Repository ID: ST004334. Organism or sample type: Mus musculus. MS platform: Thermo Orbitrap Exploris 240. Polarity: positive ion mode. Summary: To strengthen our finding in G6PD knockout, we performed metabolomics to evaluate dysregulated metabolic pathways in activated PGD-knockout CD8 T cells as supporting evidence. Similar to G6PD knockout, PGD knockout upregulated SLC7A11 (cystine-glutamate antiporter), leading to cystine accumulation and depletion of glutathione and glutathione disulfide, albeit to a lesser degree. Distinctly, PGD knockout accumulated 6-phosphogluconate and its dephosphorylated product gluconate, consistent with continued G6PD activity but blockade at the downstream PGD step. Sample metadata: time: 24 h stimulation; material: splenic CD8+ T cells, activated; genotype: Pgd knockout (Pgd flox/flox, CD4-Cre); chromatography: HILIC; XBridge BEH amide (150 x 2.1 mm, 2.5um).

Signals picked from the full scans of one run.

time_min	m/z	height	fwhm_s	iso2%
2.25	670.274	4.7e5	5	-
2.25	540.426	3.1e5	5	-
2.25	683.269	2.4e5	5	-
2.25	647.197	1.3e5	5	-
2.25	322.274	1.1e5	4	-
2.25	288.180	8.0e4	5	-
2.25	437.360	7.5e4	4	-
2.25	348.289	7.5e4	4	-
2.25	673.326	7.4e4	6	-
2.25	465.391	6.8e4	4	-
2.25	342.246	5.1e4	5	-
2.27	209.153	3.6e4	5	-
2.28	302.215	4.3e5	4	-
2.28	149.023	3.2e5	8	-
2.28	707.105	2.9e5	6	-
2.28	189.058	2.0e5	7	-
2.28	656.298	1.2e5	5	-
2.28	468.196	1.1e5	4	-
2.28	386.272	8.1e4	4	-
2.28	298.274	8.1e4	3	-
2.28	934.641	6.3e4	4	-
2.28	953.303	6.3e4	5	-
2.28	337.143	4.3e4	6	-
2.30	676.305	6.6e5	6	-
2.30	691.315	6.4e5	6	-
2.30	184.060	5.4e5	5	-
2.30	998.290	5.0e5	7	-
2.30	801.553	3.9e5	6	-
2.30	646.258	3.7e5	6	-
2.30	667.191	3.6e5	5	-
2.30	752.539	3.1e5	7	-
2.30	705.294	2.8e5	6	-
2.30	682.364	2.5e5	5	-
2.30	680.443	2.3e5	5	-
2.30	804.265	2.3e5	6	53
2.30	719.346	2.2e5	5	-
2.30	709.326	2.2e5	6	-
2.30	723.305	2.1e5	6	-
2.30	732.342	2.1e5	5	-
2.30	212.149	2.0e5	13	-
